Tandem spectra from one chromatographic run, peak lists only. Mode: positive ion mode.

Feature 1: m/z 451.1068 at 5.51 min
| m/z | rel. int. |
|---|---|
| 437.0646 | 9 |
| 419.0624 | 10 |
| 377.0550 | 6 |
| 293.0322 | 8 |
| 287.0408 | 19 |
| 279.0163 | 10 |
| 269.0330 | 8 |
| 261.0259 | 11 |
| 243.0151 | 12 |
| 219.0144 | 10 |
| 182.9950 | 7 |
| 178.0593 | 9 |
| 177.0545 | 100 |
| 177.0048 | 8 |
| 169.0491 | 7 |
| 158.9973 | 11 |
| 149.0601 | 12 |
| 145.0274 | 62 |

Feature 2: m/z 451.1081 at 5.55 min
| m/z | rel. int. |
|---|---|
| 437.0770 | 14 |
| 419.0611 | 7 |
| 395.0639 | 8 |
| 287.0423 | 13 |
| 269.0362 | 6 |
| 251.0207 | 7 |
| 201.0041 | 10 |
| 195.0174 | 8 |
| 178.0599 | 10 |
| 177.0546 | 100 |
| 177.0070 | 12 |
| 158.9968 | 9 |
| 149.0568 | 6 |
| 146.0319 | 8 |
| 145.0276 | 47 |
| 140.9850 | 6 |
| 117.0336 | 12 |
| 98.9756 | 8 |

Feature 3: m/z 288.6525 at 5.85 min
| m/z | rel. int. |
|---|---|
| 258.0425 | 14 |
| 242.2480 | 21 |
| 240.0959 | 19 |
| 228.9809 | 14 |
| 216.9778 | 33 |
| 210.9680 | 10 |
| 198.9689 | 19 |
| 184.0730 | 100 |
| 180.9562 | 18 |
| 172.9510 | 13 |
| 162.9451 | 12 |
| 154.9434 | 20 |
| 149.0128 | 14 |
| 136.9291 | 12 |
| 131.0003 | 14 |
| 125.0011 | 20 |
| 112.9913 | 25 |
| 104.1073 | 21 |

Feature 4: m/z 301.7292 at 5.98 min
| m/z | rel. int. |
|---|---|
| 178.0550 | 12 |
| 177.0548 | 100 |
| 163.0380 | 6 |
| 162.0375 | 5 |
| 150.0650 | 5 |
| 149.0613 | 32 |
| 146.0320 | 7 |
| 145.0283 | 92 |
| 134.0369 | 11 |
| 117.0347 | 25 |
| 89.0383 | 9 |

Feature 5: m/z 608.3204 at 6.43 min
| m/z | rel. int. |
|---|---|
| 555.2894 | 10 |
| 554.2880 | 27 |
| 537.2818 | 7 |
| 536.2768 | 17 |
| 336.2613 | 28 |
| 335.2579 | 100 |
| 294.0727 | 12 |
| 276.0610 | 9 |
| 220.0363 | 13 |
| 184.0740 | 3 |
| 177.0935 | 3 |
| 176.0918 | 32 |
| 159.0858 | 4 |
| 158.0812 | 55 |
| 140.0697 | 22 |
| 123.0629 | 3 |
| 122.0596 | 16 |
| 121.1016 | 3 |

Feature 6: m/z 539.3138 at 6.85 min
| m/z | rel. int. |
|---|---|
| 539.3154 | 8 |
| 510.2775 | 3 |
| 509.7760 | 4 |
| 503.3331 | 3 |
| 502.3308 | 11 |
| 502.2640 | 2 |
| 484.2512 | 16 |
| 483.2487 | 100 |
| 473.1978 | 9 |
| 439.2204 | 2 |
| 338.2756 | 3 |
| 337.2735 | 18 |
| 337.2051 | 5 |
| 240.0989 | 3 |
| 184.0726 | 5 |
| 146.9817 | 15 |
| 104.1071 | 39 |
| 86.0965 | 4 |

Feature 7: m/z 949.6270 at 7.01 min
| m/z | rel. int. |
|---|---|
| 498.3473 | 4 |
| 497.3435 | 26 |
| 496.3406 | 100 |
| 478.3292 | 3 |
| 184.0733 | 12 |
| 104.1073 | 5 |

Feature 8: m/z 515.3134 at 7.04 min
| m/z | rel. int. |
|---|---|
| 515.3138 | 6 |
| 486.2778 | 2 |
| 485.7774 | 4 |
| 479.3319 | 3 |
| 478.3295 | 10 |
| 478.2589 | 3 |
| 460.2521 | 16 |
| 459.2485 | 100 |
| 449.1982 | 2 |
| 415.2211 | 2 |
| 314.2773 | 3 |
| 313.2738 | 24 |
| 240.1004 | 3 |
| 216.9777 | 2 |
| 184.0727 | 6 |
| 146.9819 | 17 |
| 104.1073 | 39 |
| 86.0970 | 5 |

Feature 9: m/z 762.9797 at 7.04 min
| m/z | rel. int. |
|---|---|
| 762.9792 | 43 |
| 519.3243 | 8 |
| 518.3213 | 33 |
| 516.3186 | 17 |
| 515.8162 | 37 |
| 515.3132 | 66 |
| 497.3418 | 5 |
| 496.3371 | 18 |
| 486.2758 | 7 |
| 485.7762 | 16 |
| 479.3281 | 7 |
| 478.3281 | 18 |
| 460.2527 | 6 |
| 459.2489 | 28 |
| 359.1802 | 6 |
| 313.2744 | 11 |
| 184.0735 | 16 |
| 104.1074 | 100 |

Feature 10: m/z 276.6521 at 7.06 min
| m/z | rel. int. |
|---|---|
| 228.9797 | 23 |
| 216.9779 | 50 |
| 210.9702 | 38 |
| 198.9653 | 45 |
| 190.9650 | 34 |
| 184.0741 | 100 |
| 180.9565 | 23 |
| 172.9523 | 16 |
| 162.9460 | 58 |
| 154.9434 | 30 |
| 149.0118 | 29 |
| 139.0335 | 27 |
| 136.9299 | 22 |
| 130.9996 | 60 |
| 124.9975 | 22 |
| 112.9911 | 28 |
| 104.1086 | 71 |
| 86.0964 | 20 |

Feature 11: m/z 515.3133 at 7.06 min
| m/z | rel. int. |
|---|---|
| 515.3127 | 6 |
| 486.2822 | 3 |
| 485.7788 | 3 |
| 479.3307 | 3 |
| 478.3281 | 10 |
| 467.2079 | 2 |
| 460.2509 | 13 |
| 459.2484 | 100 |
| 334.9611 | 2 |
| 314.2790 | 4 |
| 313.2726 | 24 |
| 216.9778 | 2 |
| 198.9670 | 2 |
| 184.0737 | 15 |
| 146.9819 | 16 |
| 105.1113 | 2 |
| 104.1074 | 41 |
| 86.0971 | 5 |

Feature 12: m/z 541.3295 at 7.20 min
| m/z | rel. int. |
|---|---|
| 541.3294 | 8 |
| 539.3209 | 2 |
| 512.2939 | 3 |
| 511.7919 | 5 |
| 505.3504 | 3 |
| 504.3453 | 11 |
| 504.2781 | 3 |
| 486.2673 | 17 |
| 485.2645 | 100 |
| 475.2142 | 5 |
| 441.2364 | 2 |
| 340.2938 | 4 |
| 339.2899 | 20 |
| 240.0988 | 2 |
| 184.0738 | 4 |
| 146.9820 | 14 |
| 104.1074 | 42 |
| 86.0969 | 4 |

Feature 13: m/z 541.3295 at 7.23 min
| m/z | rel. int. |
|---|---|
| 541.3277 | 11 |
| 539.3189 | 58 |
| 538.8207 | 3 |
| 522.3554 | 4 |
| 511.7928 | 4 |
| 505.3501 | 3 |
| 504.3456 | 10 |
| 486.2671 | 18 |
| 485.2642 | 100 |
| 475.2126 | 5 |
| 340.2928 | 3 |
| 339.2899 | 21 |
| 339.2201 | 3 |
| 337.2049 | 4 |
| 184.0733 | 12 |
| 146.9822 | 16 |
| 104.1073 | 39 |
| 86.0975 | 4 |

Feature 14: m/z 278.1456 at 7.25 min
| m/z | rel. int. |
|---|---|
| 246.9946 | 10 |
| 228.9799 | 14 |
| 216.9798 | 21 |
| 210.9684 | 15 |
| 198.9680 | 18 |
| 190.9601 | 16 |
| 184.0723 | 100 |
| 180.9550 | 19 |
| 172.9515 | 36 |
| 167.0244 | 22 |
| 154.9418 | 34 |
| 149.0084 | 39 |
| 139.0299 | 14 |
| 136.9320 | 27 |
| 131.0010 | 44 |
| 124.9983 | 12 |
| 112.9907 | 35 |
| 104.1080 | 34 |

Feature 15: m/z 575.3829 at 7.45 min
| m/z | rel. int. |
|---|---|
| 575.3822 | 44 |
| 557.3765 | 10 |
| 507.2633 | 5 |
| 337.1605 | 5 |
| 301.1411 | 14 |
| 264.1212 | 13 |
| 263.1156 | 100 |
| 235.0890 | 4 |
| 184.1544 | 10 |
| 183.1490 | 44 |
| 165.1339 | 6 |

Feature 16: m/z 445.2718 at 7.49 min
| m/z | rel. int. |
|---|---|
| 263.2382 | 2 |
| 184.0442 | 6 |
| 183.0416 | 70 |
| 165.0528 | 2 |
| 161.1300 | 1 |
| 157.0143 | 2 |
| 156.0125 | 5 |
| 155.0102 | 100 |
| 137.1317 | 2 |
| 136.0754 | 3 |
| 116.9942 | 2 |
| 98.9844 | 29 |
| 95.0864 | 2 |

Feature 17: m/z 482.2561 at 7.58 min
| m/z | rel. int. |
|---|---|
| 439.2248 | 6 |
| 377.2679 | 12 |
| 342.3074 | 29 |
| 341.3055 | 100 |
| 338.2782 | 10 |
| 337.2742 | 50 |
| 313.2731 | 16 |
| 311.3121 | 5 |
| 310.3090 | 20 |
| 223.0344 | 12 |
| 201.0544 | 4 |
| 183.0418 | 16 |
| 155.0117 | 13 |
| 148.9981 | 26 |
| 127.0158 | 6 |
| 109.1006 | 5 |
| 98.9814 | 5 |
| 95.0854 | 4 |

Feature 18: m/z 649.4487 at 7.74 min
| m/z | rel. int. |
|---|---|
| 649.4501 | 100 |
| 338.1102 | 3 |
| 337.1041 | 11 |
| 184.0777 | 1 |

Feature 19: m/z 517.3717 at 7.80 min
| m/z | rel. int. |
|---|---|
| 517.3720 | 100 |
| 459.2552 | 5 |
| 337.2771 | 10 |
| 185.0770 | 5 |
| 184.0742 | 74 |
| 124.9991 | 9 |
| 104.1065 | 11 |

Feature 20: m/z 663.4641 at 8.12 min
| m/z | rel. int. |
|---|---|
| 663.4662 | 100 |
| 622.0341 | 2 |

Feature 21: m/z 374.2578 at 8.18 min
| m/z | rel. int. |
|---|---|
| 355.2135 | 11 |
| 338.2078 | 15 |
| 337.2043 | 100 |
| 320.2011 | 5 |
| 319.1953 | 26 |
| 263.2372 | 7 |
| 206.1241 | 5 |
| 197.1203 | 10 |
| 167.0231 | 20 |
| 149.0116 | 27 |
| 133.1022 | 5 |
| 131.0015 | 22 |
| 123.1177 | 5 |
| 109.1028 | 7 |
| 107.0867 | 4 |
| 95.0866 | 10 |
| 93.0708 | 5 |
| 81.0706 | 5 |

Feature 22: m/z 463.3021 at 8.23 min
| m/z | rel. int. |
|---|---|
| 463.3024 | 7 |
| 461.2591 | 6 |
| 340.2923 | 25 |
| 339.2899 | 100 |
| 338.2811 | 8 |
| 337.2729 | 29 |
| 309.1277 | 6 |
| 201.0526 | 15 |
| 184.0450 | 5 |
| 183.0402 | 53 |
| 155.0102 | 57 |
| 149.1283 | 6 |
| 135.1185 | 5 |
| 127.0151 | 22 |
| 111.1166 | 5 |
| 109.0993 | 4 |
| 98.9832 | 24 |
| 95.0870 | 8 |

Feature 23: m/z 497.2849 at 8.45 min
| m/z | rel. int. |
|---|---|
| 497.2860 | 100 |
| 495.5697 | 19 |
| 494.5646 | 31 |
| 258.1137 | 4 |
| 185.0758 | 4 |
| 184.0722 | 60 |
| 104.1070 | 12 |

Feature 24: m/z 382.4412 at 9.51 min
| m/z | rel. int. |
|---|---|
| 382.4405 | 100 |
| 186.2213 | 5 |

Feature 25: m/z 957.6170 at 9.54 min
| m/z | rel. int. |
|---|---|
| 957.6129 | 100 |
| 955.6046 | 20 |
| 777.5488 | 5 |
| 633.5209 | 7 |
| 616.4977 | 17 |
| 615.4999 | 40 |
| 515.3207 | 7 |
| 354.2673 | 11 |
| 353.2708 | 46 |
| 339.2828 | 11 |
| 338.2765 | 28 |
| 337.2749 | 98 |
| 335.2589 | 13 |
| 280.2379 | 10 |
| 279.2318 | 20 |
| 262.2277 | 7 |
| 261.2226 | 13 |
| 95.0850 | 6 |

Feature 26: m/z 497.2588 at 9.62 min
| m/z | rel. int. |
|---|---|
| 495.5688 | 35 |
| 494.5670 | 100 |
| 335.2542 | 7 |
| 332.1549 | 10 |
| 313.2764 | 7 |
| 279.0869 | 7 |
| 243.0513 | 8 |
| 225.0444 | 12 |
| 215.0249 | 8 |
| 210.9998 | 7 |
| 201.0042 | 7 |
| 190.9997 | 7 |
| 189.0051 | 12 |
| 184.0730 | 64 |
| 176.9865 | 6 |
| 167.0374 | 6 |
| 143.0021 | 6 |
| 104.1055 | 10 |

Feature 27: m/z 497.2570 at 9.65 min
| m/z | rel. int. |
|---|---|
| 495.5718 | 53 |
| 494.5653 | 100 |
| 335.2669 | 7 |
| 332.1529 | 4 |
| 189.0068 | 5 |
| 184.0731 | 44 |
| 176.9848 | 5 |
| 174.9910 | 7 |
| 147.1178 | 4 |
| 124.9966 | 4 |
| 104.1086 | 8 |
| 91.0407 | 6 |

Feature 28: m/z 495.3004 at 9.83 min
| m/z | rel. int. |
|---|---|
| 495.3001 | 100 |
| 493.5554 | 1 |
| 493.2255 | 1 |
| 492.5515 | 2 |
| 363.1844 | 1 |
| 242.2834 | 1 |
| 184.0733 | 4 |

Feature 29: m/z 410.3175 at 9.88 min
| m/z | rel. int. |
|---|---|
| 217.1195 | 5 |
| 206.1289 | 6 |
| 205.1207 | 8 |
| 203.1065 | 8 |
| 191.1067 | 22 |
| 190.0947 | 4 |
| 189.0910 | 20 |
| 177.0917 | 5 |
| 165.0898 | 4 |
| 163.1485 | 4 |
| 152.0800 | 13 |
| 151.0751 | 100 |
| 150.0667 | 11 |
| 149.1324 | 4 |
| 135.1170 | 5 |
| 123.0791 | 3 |
| 121.1016 | 6 |
| 107.0853 | 4 |

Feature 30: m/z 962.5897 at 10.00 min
| m/z | rel. int. |
|---|---|
| 962.5898 | 100 |
| 684.3670 | 2 |
| 683.3626 | 5 |
| 682.3544 | 2 |
| 681.3450 | 6 |
| 335.2599 | 1 |
| 263.2375 | 1 |

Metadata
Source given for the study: food metagenome
Instrument: maXis
Material: food and beverage
Extract: ethanol
Method: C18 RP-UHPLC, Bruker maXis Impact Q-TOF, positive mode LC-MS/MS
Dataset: Global Foodomics dataset 3500
Keywords: food
MassIVE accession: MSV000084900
